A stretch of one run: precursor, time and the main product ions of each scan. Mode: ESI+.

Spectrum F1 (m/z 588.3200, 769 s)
dominant (> 50 %)	135.0793, 136.0826
minor (5–20 %)	286.1495, 326.1805, 327.1834, 133.0637, 285.1465, 287.1522, 173.0946, 137.0856, 325.1768, 174.0980, 571.2896, 134.0670, 107.0483

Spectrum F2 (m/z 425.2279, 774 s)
dominant (> 50 %)	119.0443
major (20–50 %)	275.1269, 215.0555, 291.1254
minor (5–20 %)	133.0217, 161.1021, 187.0723, 407.2224, 141.0240, 233.0717, 151.0167, 408.3163
trace (≤ 5 %)	365.1948, 91.0605, 171.0791

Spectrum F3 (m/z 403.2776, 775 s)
dominant (> 50 %)	361.2686, 291.1909, 333.2372
major (20–50 %)	403.2833, 263.1599, 222.1334
minor (5–20 %)	251.1599, 221.1495, 270.2773, 147.0794, 303.2272, 319.2219, 292.2108, 159.0641
trace (≤ 5 %)	221.1127, 367.1979, 249.1443, 271.2806

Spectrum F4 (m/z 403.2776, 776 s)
dominant (> 50 %)	333.2313
minor (5–20 %)	361.2605, 357.1862, 385.1927
trace (≤ 5 %)	365.2259, 367.2043, 347.1595

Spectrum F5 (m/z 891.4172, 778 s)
dominant (> 50 %)	873.4210, 874.4670
major (20–50 %)	706.6037, 856.4481, 831.4523, 631.5273
minor (5–20 %)	755.6289, 838.3608, 845.4161, 803.4916, 835.4689, 804.5386, 790.5797, 806.5967, 861.4573, 707.9251, 847.4512, 647.7456

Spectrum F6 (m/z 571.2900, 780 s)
dominant (> 50 %)	135.0793, 136.0826
minor (5–20 %)	286.1494, 326.1801, 327.1836, 285.1462, 173.0946, 133.0637, 287.1521, 174.0980, 137.0855, 325.1772, 107.0483
trace (≤ 5 %)	134.0669

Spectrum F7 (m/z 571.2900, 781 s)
dominant (> 50 %)	326.1431, 327.1362, 286.0998, 285.0885, 134.9992, 287.1041
major (20–50 %)	325.1392, 328.1546, 329.1572, 136.0023, 266.0781
minor (5–20 %)	265.0608, 267.0694, 459.2494, 284.0879, 173.0364, 553.2955, 283.0967

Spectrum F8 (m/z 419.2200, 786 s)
dominant (> 50 %)	135.0043
major (20–50 %)	402.2962, 401.2114, 383.1736
minor (5–20 %)	363.1308, 345.1652, 106.9929, 373.1274, 349.1985, 325.1646, 285.0586, 159.0139, 391.2065, 384.2516
trace (≤ 5 %)	337.1823, 359.1363, 385.2591, 267.1350

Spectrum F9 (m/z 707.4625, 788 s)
dominant (> 50 %)	690.4835, 647.4464
minor (5–20 %)	183.9962, 689.6038

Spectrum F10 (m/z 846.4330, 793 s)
dominant (> 50 %)	661.6029, 184.0719
major (20–50 %)	236.0269, 366.1741
minor (5–20 %)	133.0852, 708.4073, 762.4295, 794.2265, 805.5412, 230.9813, 150.0652

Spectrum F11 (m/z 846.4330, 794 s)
dominant (> 50 %)	661.6183
minor (5–20 %)	828.4051, 829.4438, 660.6350, 811.5135, 659.6624
trace (≤ 5 %)	564.2890

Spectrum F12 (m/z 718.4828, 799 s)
dominant (> 50 %)	184.0188, 577.5539
major (20–50 %)	701.4612
minor (5–20 %)	700.4128, 683.3771
trace (≤ 5 %)	658.4639, 533.4371

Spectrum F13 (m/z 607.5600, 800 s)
dominant (> 50 %)	590.3980
major (20–50 %)	353.1942, 589.3647, 352.1869, 572.4019
minor (5–20 %)	577.3657, 551.2366, 561.3841, 266.2610, 267.2174, 427.3424, 547.3389, 265.2616, 591.4067, 579.3672
trace (≤ 5 %)	571.5113, 365.1206, 499.2047

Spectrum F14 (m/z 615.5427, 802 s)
dominant (> 50 %)	479.2444, 598.2892
major (20–50 %)	312.2357, 597.2664, 480.3006
minor (5–20 %)	433.4240, 599.3809, 286.2312, 330.3375, 304.2597, 555.4495, 585.2617, 256.2780, 580.3003, 313.2280, 434.3980, 356.2432, 296.2778

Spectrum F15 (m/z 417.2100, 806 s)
dominant (> 50 %)	119.0419, 120.0400
major (20–50 %)	297.0927, 399.2321, 296.0756
minor (5–20 %)	121.0197, 371.1885, 126.9689, 279.0759, 417.2104, 361.1540, 398.3066, 400.9849
trace (≤ 5 %)	278.0628, 133.0243, 295.1079, 127.9915, 157.0908

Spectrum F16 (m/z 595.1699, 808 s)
dominant (> 50 %)	577.3385, 578.1812
major (20–50 %)	565.3293, 409.0663
minor (5–20 %)	576.6902, 559.3165, 535.2787, 549.3657, 213.0336, 539.2554, 410.1073, 502.0610, 501.1147, 525.3025, 586.2849, 331.2370, 497.3161, 321.2174

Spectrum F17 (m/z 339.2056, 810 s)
dominant (> 50 %)	283.1295
major (20–50 %)	295.1390
minor (5–20 %)	239.0702, 321.1940, 277.1617, 303.1823
trace (≤ 5 %)	279.1277, 269.0792, 265.1926

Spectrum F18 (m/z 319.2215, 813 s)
dominant (> 50 %)	249.0859
major (20–50 %)	301.1579
minor (5–20 %)	221.1190, 291.2003, 249.7475, 263.0944
trace (≤ 5 %)	273.1365

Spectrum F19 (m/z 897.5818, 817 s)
dominant (> 50 %)	133.0849, 291.2296
major (20–50 %)	247.2037, 177.1106
minor (5–20 %)	131.0692, 175.0950, 121.0638, 165.0895, 147.0793, 273.2191, 193.1208, 149.0950, 191.1054
trace (≤ 5 %)	289.2501, 209.1148, 335.2540, 117.0899, 211.1316

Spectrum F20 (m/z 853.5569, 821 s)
dominant (> 50 %)	133.0849, 291.2296
major (20–50 %)	247.2036, 177.1107
minor (5–20 %)	165.0896, 131.0693, 147.0793, 121.0639, 175.0952, 273.2189, 149.0949, 209.1155, 191.1051, 193.1216
trace (≤ 5 %)	163.1102, 289.2500, 379.2778, 317.2457

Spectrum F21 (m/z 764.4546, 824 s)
dominant (> 50 %)	729.4207
major (20–50 %)	270.9984, 747.4713, 156.9576
minor (5–20 %)	704.4740, 385.0119, 623.5117, 728.7524, 499.2246
trace (≤ 5 %)	579.6201, 687.3317, 730.1176, 229.0367, 746.3419

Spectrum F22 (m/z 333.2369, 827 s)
dominant (> 50 %)	315.2024, 263.1150
major (20–50 %)	233.1127, 303.1775
minor (5–20 %)	277.0963, 245.1253, 314.2450, 305.1709, 287.1578, 301.1464, 297.1488, 249.0961, 316.1329, 221.0573, 259.1071, 291.1185
trace (≤ 5 %)	251.1087, 151.1200

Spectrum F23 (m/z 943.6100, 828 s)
dominant (> 50 %)	133.0848, 247.2033
major (20–50 %)	121.0636, 248.2071, 291.2292, 147.0789, 149.0947
minor (5–20 %)	292.2332, 90.0623, 131.0689, 163.1108, 134.0883, 165.0888, 943.6082, 117.0896, 135.0785, 177.1091, 864.0126

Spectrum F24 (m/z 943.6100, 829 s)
dominant (> 50 %)	926.5881, 883.5991
minor (5–20 %)	882.7537
trace (≤ 5 %)	884.2237

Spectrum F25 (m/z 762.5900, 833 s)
dominant (> 50 %)	577.5280, 184.0121
major (20–50 %)	184.9925
minor (5–20 %)	745.4673, 185.9798, 744.4564
trace (≤ 5 %)	727.2661, 378.2665

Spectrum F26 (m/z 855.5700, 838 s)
dominant (> 50 %)	133.0848
major (20–50 %)	291.2295, 247.2035, 292.2325
minor (5–20 %)	131.0691, 248.2071, 177.1106, 134.0881, 147.0790, 165.0897, 121.0638, 855.5573, 149.0939, 175.0953, 90.0625, 273.2207
trace (≤ 5 %)	163.1097, 193.1207

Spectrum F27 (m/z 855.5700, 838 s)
dominant (> 50 %)	795.5610, 838.5580, 837.5865
major (20–50 %)	794.6240
minor (5–20 %)	796.1719
trace (≤ 5 %)	839.3377, 793.5746

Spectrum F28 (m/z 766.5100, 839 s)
dominant (> 50 %)	133.0849, 184.0719, 291.2296
major (20–50 %)	247.2036, 177.1107, 292.2330
minor (5–20 %)	121.0639, 165.0897, 147.0793, 131.0692, 248.2071, 134.0883, 149.0947, 339.2871, 273.2194, 625.5149, 175.0951, 209.1153

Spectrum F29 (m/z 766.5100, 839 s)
dominant (> 50 %)	749.4734, 706.5161
minor (5–20 %)	625.5583, 705.6680
trace (≤ 5 %)	750.1478

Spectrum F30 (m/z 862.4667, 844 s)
dominant (> 50 %)	827.4764
minor (5–20 %)	677.5055, 845.4230, 844.5007, 726.5184, 775.5531, 826.5504
trace (≤ 5 %)	802.5721

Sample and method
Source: Homo sapiens
Instrument: LTQ Orbitrap Velos
Preparation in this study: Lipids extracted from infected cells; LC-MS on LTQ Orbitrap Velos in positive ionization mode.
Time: 0 h post-infection
Material: cells
Dose: MOI 5
Method: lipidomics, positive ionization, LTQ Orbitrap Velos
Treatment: mock infection
Strain: 2B4
Title: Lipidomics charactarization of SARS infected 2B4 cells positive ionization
